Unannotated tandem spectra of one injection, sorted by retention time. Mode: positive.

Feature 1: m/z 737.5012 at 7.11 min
737.500  100

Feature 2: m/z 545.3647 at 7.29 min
503.322  5, 545.365  100

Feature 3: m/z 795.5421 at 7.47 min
795.543  100

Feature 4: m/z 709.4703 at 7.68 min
707.451  6, 709.469  100

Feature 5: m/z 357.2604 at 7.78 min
239.241  4, 296.294  100, 297.296  21, 298.301  5, 357.260  52

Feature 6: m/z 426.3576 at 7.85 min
95.084  6, 109.099  9, 307.262  100, 308.265  29, 332.103  4, 426.353  20

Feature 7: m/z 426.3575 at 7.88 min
95.085  9, 99.043  4, 121.100  5, 123.117  10, 163.145  6, 307.262  100, 308.264  26, 426.357  12

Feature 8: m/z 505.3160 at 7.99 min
133.084  9, 177.112  6, 239.150  8, 407.336  13, 429.316  100, 442.158  6, 460.165  6, 502.300  6
503.352  7, 505.316  88

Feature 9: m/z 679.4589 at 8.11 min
677.399  5, 679.458  100

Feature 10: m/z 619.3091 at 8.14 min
265.101  2, 499.356  8, 500.370  2, 617.367  5, 619.309  100

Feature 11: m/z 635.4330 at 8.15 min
339.163  8, 539.414  5, 553.312  8, 635.431  100

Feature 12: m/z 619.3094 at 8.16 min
499.363  6, 500.367  4, 539.343  3, 617.370  7, 619.310  100

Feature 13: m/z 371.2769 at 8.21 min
283.261  42, 284.263  7, 309.278  5, 371.275  100

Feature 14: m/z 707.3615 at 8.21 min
587.419  3, 588.411  4, 605.419  4, 606.423  4, 607.431  4, 707.362  100

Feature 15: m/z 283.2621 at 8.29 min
109.102  67, 268.302  91, 283.262  100

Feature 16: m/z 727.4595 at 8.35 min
727.459  100

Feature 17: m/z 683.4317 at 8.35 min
681.431  3, 683.431  100

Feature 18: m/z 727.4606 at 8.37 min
726.428  3, 727.460  100

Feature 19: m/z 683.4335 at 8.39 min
597.335  2, 683.434  100

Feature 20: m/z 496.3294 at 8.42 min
102.068  4, 133.085  4, 496.330  100

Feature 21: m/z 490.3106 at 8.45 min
102.065  7, 133.087  5, 166.092  7, 177.114  8, 333.188  8, 334.194  7, 488.369  5, 490.310  100

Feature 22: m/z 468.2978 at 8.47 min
133.085  5, 144.075  9, 177.115  10, 289.164  5, 333.191  6, 377.215  10, 465.296  14, 465.793  8
468.296  100

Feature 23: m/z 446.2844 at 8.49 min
133.085  9, 177.107  9, 283.261  40, 289.160  11, 443.782  10, 446.284  100

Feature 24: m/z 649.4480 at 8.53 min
649.449  100

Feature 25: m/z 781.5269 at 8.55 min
781.528  100

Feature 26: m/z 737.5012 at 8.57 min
737.500  100, 737.957  2, 737.990  2

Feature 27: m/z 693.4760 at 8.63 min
693.475  100

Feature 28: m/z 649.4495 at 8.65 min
649.448  100

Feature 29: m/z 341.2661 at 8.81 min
298.342  3, 341.265  100

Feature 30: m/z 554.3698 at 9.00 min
117.091  5, 554.370  100

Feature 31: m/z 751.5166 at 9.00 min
751.515  100

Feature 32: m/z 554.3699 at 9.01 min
175.133  3, 283.268  3, 554.370  100

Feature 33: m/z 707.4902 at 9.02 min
707.490  100

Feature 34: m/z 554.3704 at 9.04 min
229.145  2, 233.176  2, 313.195  3, 554.368  100

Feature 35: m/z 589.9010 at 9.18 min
131.068  65, 133.085  70, 144.077  38, 166.088  89, 177.113  62, 221.138  36, 333.192  41, 377.215  50
413.293  45, 554.369  100

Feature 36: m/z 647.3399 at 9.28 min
527.384  4, 647.339  100

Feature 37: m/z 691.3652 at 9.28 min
571.418  3, 691.365  100

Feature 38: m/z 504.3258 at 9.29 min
101.059  5, 133.084  11, 144.077  6, 147.115  6, 166.092  11, 221.141  8, 333.193  12, 377.217  9
501.367  6, 504.325  100

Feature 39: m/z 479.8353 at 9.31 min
133.087  72, 144.075  62, 166.091  49, 177.112  100, 333.189  97, 375.198  37, 377.217  93, 419.231  56

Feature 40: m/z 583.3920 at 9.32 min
117.090  3, 175.132  3, 186.123  3, 199.137  3, 255.231  2, 309.271  2, 313.200  2, 502.381  2
583.392  100

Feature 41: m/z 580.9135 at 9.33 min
117.091  60, 175.133  100, 199.128  30, 233.171  57, 309.283  46, 371.234  22, 429.279  26, 545.364  24
579.371  24

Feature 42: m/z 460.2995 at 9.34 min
177.108  9, 377.212  10, 438.243  7, 458.296  7, 460.298  100

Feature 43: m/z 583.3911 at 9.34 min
199.131  3, 309.277  3, 310.279  2, 389.245  4, 545.345  2, 563.380  2, 583.390  100

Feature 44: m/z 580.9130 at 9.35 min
117.093  100, 175.136  55, 309.283  50, 429.277  44, 447.288  44, 487.318  57

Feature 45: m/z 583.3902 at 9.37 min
199.133  9, 200.133  3, 255.230  3, 309.273  5, 583.391  100

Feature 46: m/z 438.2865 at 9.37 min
109.105  15, 438.288  100

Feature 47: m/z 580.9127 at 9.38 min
175.132  46, 199.131  100, 233.174  46, 309.275  46, 313.195  66

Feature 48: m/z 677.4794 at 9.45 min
677.481  100

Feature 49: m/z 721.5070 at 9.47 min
721.505  100

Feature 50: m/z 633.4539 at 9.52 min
633.455  100

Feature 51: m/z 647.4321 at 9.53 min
589.426  10, 643.901  3, 647.432  100

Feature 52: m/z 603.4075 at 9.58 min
117.091  6, 175.131  7, 313.199  9, 429.276  7, 447.296  5, 505.342  6, 545.407  9, 600.395  11
601.392  6, 603.406  100

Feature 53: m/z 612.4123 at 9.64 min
117.090  3, 175.133  4, 311.292  2, 429.283  3, 505.332  2, 545.373  2, 612.413  100

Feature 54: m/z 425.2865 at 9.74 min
301.144  4, 425.286  100

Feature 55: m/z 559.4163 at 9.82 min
559.418  100, 559.523  5

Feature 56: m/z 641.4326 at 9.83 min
117.089  7, 175.128  3, 313.193  6, 641.434  100

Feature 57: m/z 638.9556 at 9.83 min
117.091  94, 175.134  100, 233.173  84, 291.212  65, 429.284  45, 487.327  59, 621.423  46

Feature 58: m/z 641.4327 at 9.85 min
117.093  5, 175.131  4, 186.121  2, 233.172  3, 313.202  2, 429.281  3, 505.327  2, 641.432  100

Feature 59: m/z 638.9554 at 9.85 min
117.091  55, 175.131  100, 186.120  26, 233.173  50, 313.197  46, 331.215  21, 545.359  26

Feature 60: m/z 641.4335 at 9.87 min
117.089  4, 133.086  2, 229.182  3, 233.170  2, 291.212  1, 331.205  3, 429.279  2, 445.277  2
641.434  100

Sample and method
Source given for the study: Homo sapiens
MS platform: maXis
Health: no asthma
Material: child mattress dust
Data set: Mattress Dust
Accession: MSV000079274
